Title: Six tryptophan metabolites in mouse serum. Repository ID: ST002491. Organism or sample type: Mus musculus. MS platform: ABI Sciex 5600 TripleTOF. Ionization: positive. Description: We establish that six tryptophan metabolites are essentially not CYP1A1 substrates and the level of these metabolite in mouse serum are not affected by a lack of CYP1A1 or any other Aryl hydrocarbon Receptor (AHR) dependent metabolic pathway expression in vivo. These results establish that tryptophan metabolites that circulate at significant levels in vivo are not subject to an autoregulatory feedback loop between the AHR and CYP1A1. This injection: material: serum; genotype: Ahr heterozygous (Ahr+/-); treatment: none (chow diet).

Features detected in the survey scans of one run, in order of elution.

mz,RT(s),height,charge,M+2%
363.0737,179,1.5e2,-,-
257.1468,179,1.2e2,-,-
372.0964,181,8.7e2,-,-
136.0744,181,4.4e2,-,-
140.0680,181,3.9e2,-,-
221.0909,181,2.2e2,-,-
212.0899,184,2.5e2,-,-
172.0963,184,1.9e2,-,-
55.9340,184,1.1e2,-,-
215.0872,184,1.1e2,-,-
199.1072,187,9.0e2,-,-
394.1288,187,2.8e2,-,-
169.0956,189,6.7e2,-,-
279.0950,189,3.5e2,-,-
239.0896,189,1.8e2,-,-
382.8364,189,1.5e2,-,-
123.0549,189,1.1e2,-,-
373.1617,192,5.2e2,-,-
445.1178,192,1.6e2,-,-
145.9292,192,1.4e2,-,-
236.9405,192,1.4e2,-,-
139.9628,192,1.3e2,-,-
375.0968,194,4.0e2,-,-
249.1854,194,1.9e2,-,-
210.9236,194,1.3e2,-,-
195.9120,194,1.1e2,-,-
136.9226,194,1.0e2,-,-
145.0479,194,8.8e1,-,-
142.9614,194,8.8e1,-,-
68.0114,197,1.1e3,-,-
130.9662,197,6.8e2,-,-
112.9553,197,4.9e2,-,-
234.9468,197,1.6e2,-,-
128.9499,200,8.5e1,-,-
270.8894,200,6.9e1,-,-
60.0441,200,5.5e1,-,-
185.0778,202,5.7e2,-,-
261.1439,202,2.2e2,-,-
262.8878,202,1.4e2,-,-
245.0766,202,1.4e2,-,-
